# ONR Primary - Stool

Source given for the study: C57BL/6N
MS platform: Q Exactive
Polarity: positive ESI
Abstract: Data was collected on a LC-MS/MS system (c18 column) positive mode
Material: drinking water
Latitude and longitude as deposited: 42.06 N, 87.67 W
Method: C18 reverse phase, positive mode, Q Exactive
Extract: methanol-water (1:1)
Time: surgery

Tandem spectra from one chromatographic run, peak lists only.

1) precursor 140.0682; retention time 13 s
56.965 [0.15] / 57.935 [0.20] / 58.933 [0.05] / 67.935 [0.05]
74.097 [0.65] / 80.945 [0.19] / 82.014 [0.17] / 98.955 [0.07]
98.961 [0.07] / 100.024 [0.97] / 114.089 [0.06] / 116.966 [0.77]
116.972 [1.00] / 117.970 [0.10] / 118.035 [0.33] / 118.967 [0.02]
123.040 [0.03] / 140.068 [0.96]

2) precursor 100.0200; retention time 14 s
56.965 [0.16] / 57.935 [0.11] / 58.933 [0.26] / 58.954 [0.58]
58.961 [0.08] / 58.998 [1.00] / 59.050 [0.06] / 59.931 [0.08]
59.941 [0.59] / 59.999 [0.06] / 75.936 [0.09] / 77.009 [0.91]
78.009 [0.06] / 82.014 [0.93] / 88.004 [0.11] / 89.001 [0.04]
95.019 [0.19] / 97.009 [0.08] / 98.007 [0.06]

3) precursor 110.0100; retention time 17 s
68.983 [0.22] / 82.014 [0.09] / 86.993 [0.37] / 87.004 [0.28]
96.009 [0.03] / 97.008 [0.10] / 100.024 [0.56] / 101.025 [0.02]
105.003 [1.00] / 106.004 [0.03]

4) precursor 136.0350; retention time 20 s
56.965 [0.03] / 72.937 [0.03] / 76.928 [0.04] / 76.933 [0.05]
78.997 [0.03] / 84.960 [0.42] / 85.963 [0.02] / 90.948 [0.05]
91.054 [0.02] / 94.899 [0.04] / 95.898 [0.02] / 97.007 [0.11]
99.003 [0.17] / 102.970 [0.05] / 104.963 [0.03] / 113.019 [0.35]
117.960 [0.04] / 117.990 [0.09] / 122.019 [1.00] / 136.035 [0.24]

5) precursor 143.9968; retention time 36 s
56.965 [0.02] / 62.929 [0.03] / 71.952 [0.02] / 78.997 [0.03]
84.960 [1.00] / 97.008 [0.15] / 102.970 [0.20] / 120.024 [0.35]
120.981 [0.07] / 121.966 [0.11] / 122.019 [0.49] / 125.986 [0.02]

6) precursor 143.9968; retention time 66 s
78.997 [0.03] / 84.960 [1.00] / 97.008 [0.15] / 102.013 [0.02]
102.970 [0.21] / 120.024 [0.33] / 120.981 [0.08] / 121.966 [0.09]
122.019 [0.48] / 143.997 [0.02]

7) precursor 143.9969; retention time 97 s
78.997 [0.03] / 84.960 [1.00] / 97.008 [0.13] / 102.013 [0.02]
102.970 [0.19] / 120.024 [0.34] / 120.981 [0.06] / 121.966 [0.07]
122.019 [0.51]

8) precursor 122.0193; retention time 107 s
56.965 [0.02] / 62.930 [0.01] / 78.997 [0.05] / 79.018 [0.06]
84.960 [0.26] / 88.023 [0.02] / 97.008 [0.27] / 99.003 [0.04]
100.024 [0.05] / 102.970 [0.05] / 116.966 [0.03] / 118.035 [0.01]
122.019 [1.00]

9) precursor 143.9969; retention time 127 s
56.965 [0.02] / 60.958 [0.02] / 60.987 [0.02] / 78.997 [0.05]
79.018 [0.03] / 84.960 [1.00] / 88.024 [0.02] / 97.008 [0.23]
102.013 [0.02] / 102.970 [0.20] / 120.024 [0.47] / 120.981 [0.06]
121.027 [0.02] / 121.966 [0.12] / 122.019 [0.73]

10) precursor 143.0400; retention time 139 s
60.958 [0.06] / 60.987 [0.03] / 78.997 [0.05] / 79.018 [0.05]
84.960 [0.64] / 88.023 [0.03] / 97.008 [0.29] / 102.013 [0.06]
102.970 [0.13] / 120.024 [1.00] / 120.981 [0.04] / 143.039 [0.03]

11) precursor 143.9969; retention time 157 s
56.965 [0.03] / 60.958 [0.04] / 62.929 [0.03] / 78.997 [0.05]
79.018 [0.06] / 84.960 [1.00] / 88.023 [0.05] / 97.008 [0.29]
102.013 [0.05] / 102.970 [0.18] / 120.024 [0.64] / 120.981 [0.06]
121.027 [0.02] / 121.966 [0.20] / 122.019 [0.95]

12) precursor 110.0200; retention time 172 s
58.901 [0.02] / 67.054 [0.04] / 69.045 [0.04] / 77.999 [0.08]
81.070 [0.05] / 81.885 [0.02] / 86.006 [0.03] / 87.004 [1.00]
96.009 [0.15] / 98.018 [0.02]

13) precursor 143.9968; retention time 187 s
56.965 [0.03] / 60.958 [0.06] / 62.929 [0.04] / 78.997 [0.05]
79.018 [0.17] / 84.960 [0.80] / 88.023 [0.09] / 97.008 [0.25]
102.013 [0.05] / 102.970 [0.13] / 104.009 [0.03] / 120.024 [0.63]
120.981 [0.06] / 121.027 [0.03] / 121.966 [0.23] / 122.019 [1.00]

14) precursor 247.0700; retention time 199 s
59.987 [0.04] / 118.964 [0.06] / 172.088 [0.06] / 211.098 [0.11]
212.106 [1.00] / 213.112 [0.08] / 232.896 [0.05]

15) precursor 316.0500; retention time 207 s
104.008 [0.02] / 122.071 [0.07] / 124.087 [0.46] / 125.091 [0.09]
142.006 [0.03] / 144.003 [0.22] / 145.006 [0.03] / 191.969 [0.23]
192.973 [0.03] / 204.044 [1.00] / 205.047 [0.20] / 206.039 [0.21]
211.099 [0.08] / 316.051 [0.27]

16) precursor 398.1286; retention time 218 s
124.087 [0.85] / 183.092 [0.36] / 204.044 [1.00] / 212.095 [0.60]
213.101 [0.11] / 215.082 [0.38] / 227.081 [0.05] / 243.076 [0.26]
270.881 [0.05] / 333.912 [0.05] / 398.128 [0.53]

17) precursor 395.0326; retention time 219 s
51.954 [0.04] / 146.822 [0.05] / 149.909 [0.06] / 355.044 [0.10]
367.038 [0.83] / 385.049 [1.00]

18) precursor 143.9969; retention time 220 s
56.965 [0.04] / 60.958 [0.06] / 62.929 [0.05] / 70.013 [0.04]
78.997 [0.05] / 79.018 [0.31] / 84.960 [0.57] / 88.023 [0.21]
97.008 [0.25] / 102.013 [0.02] / 102.970 [0.10] / 103.956 [0.03]
120.024 [0.47] / 120.981 [0.05] / 121.966 [0.22] / 122.019 [1.00]

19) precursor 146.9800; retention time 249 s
64.928 [0.29] / 64.955 [0.05] / 97.007 [0.08] / 105.954 [0.06]
113.049 [0.03] / 122.019 [0.20] / 123.023 [0.07] / 123.964 [1.00]
124.015 [0.51] / 130.029 [0.13] / 146.980 [0.05]

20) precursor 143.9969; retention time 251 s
56.965 [0.04] / 60.958 [0.08] / 62.930 [0.08] / 70.013 [0.07]
78.997 [0.06] / 79.018 [0.58] / 84.960 [0.52] / 88.023 [0.33]
97.008 [0.25] / 102.013 [0.03] / 102.970 [0.11] / 103.956 [0.03]
120.024 [0.45] / 120.981 [0.03] / 121.966 [0.32] / 122.019 [1.00]

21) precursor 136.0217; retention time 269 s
67.030 [0.02] / 95.060 [0.04] / 109.076 [0.17] / 119.061 [0.03]
136.022 [1.00]

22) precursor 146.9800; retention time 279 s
64.928 [0.26] / 64.955 [0.03] / 105.954 [0.08] / 122.019 [0.09]
122.970 [0.02] / 123.022 [0.08] / 123.964 [1.00] / 124.015 [0.36]
130.029 [0.08] / 146.980 [0.03]

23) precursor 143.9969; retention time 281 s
56.965 [0.08] / 60.958 [0.09] / 62.929 [0.12] / 70.013 [0.13]
78.997 [0.04] / 79.018 [0.83] / 84.960 [0.43] / 88.023 [0.40]
97.008 [0.19] / 102.970 [0.08] / 103.956 [0.06] / 120.024 [0.33]
120.981 [0.03] / 121.966 [0.53] / 122.019 [1.00]

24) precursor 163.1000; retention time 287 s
74.056 [0.04] / 80.945 [0.17] / 82.014 [0.15] / 89.047 [0.04]
98.956 [0.05] / 100.024 [0.99] / 113.964 [0.18] / 116.966 [0.33]
118.035 [0.35] / 121.958 [0.07] / 122.071 [0.06] / 129.144 [0.04]
135.080 [0.05] / 136.087 [0.06] / 139.982 [0.79] / 140.030 [0.46]
140.972 [0.19] / 142.045 [0.05] / 163.098 [1.00]

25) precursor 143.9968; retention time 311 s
56.965 [0.08] / 60.958 [0.10] / 62.929 [0.18] / 70.013 [0.12]
78.997 [0.03] / 79.018 [0.66] / 84.960 [0.40] / 88.023 [0.34]
97.008 [0.17] / 102.970 [0.07] / 103.955 [0.08] / 120.024 [0.29]
120.981 [0.04] / 121.966 [0.95] / 122.019 [1.00]

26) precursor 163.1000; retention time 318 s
80.945 [0.04] / 82.014 [0.14] / 100.024 [0.92] / 100.907 [0.03]
113.964 [0.08] / 116.966 [0.22] / 118.035 [0.35] / 121.957 [0.04]
122.071 [0.04] / 131.974 [0.06] / 135.091 [0.04] / 136.087 [0.04]
139.982 [0.37] / 140.030 [0.30] / 140.972 [0.14] / 163.098 [1.00]

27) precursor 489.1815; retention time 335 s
198.102 [1.00] / 199.105 [0.06] / 204.044 [0.04] / 213.113 [0.02]
226.109 [0.11] / 231.100 [0.04] / 262.064 [0.03] / 303.147 [0.09]
304.155 [0.08] / 318.134 [0.03] / 334.130 [0.09] / 489.181 [0.47]

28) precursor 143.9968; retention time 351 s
56.965 [0.09] / 60.958 [0.11] / 62.929 [0.24] / 70.013 [0.12]
79.018 [0.78] / 84.960 [0.31] / 88.023 [0.44] / 97.008 [0.10]
102.970 [0.06] / 103.956 [0.11] / 120.024 [0.12] / 120.965 [0.05]
120.981 [0.04] / 121.966 [1.00] / 122.019 [0.73]

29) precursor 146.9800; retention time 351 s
64.928 [0.19] / 64.955 [0.04] / 105.954 [0.08] / 122.019 [0.04]
123.964 [1.00] / 124.015 [0.17] / 124.968 [0.02] / 146.980 [0.05]

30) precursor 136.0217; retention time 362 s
89.076 [0.02] / 95.060 [0.08] / 95.085 [0.02] / 109.076 [0.25]
136.022 [1.00]
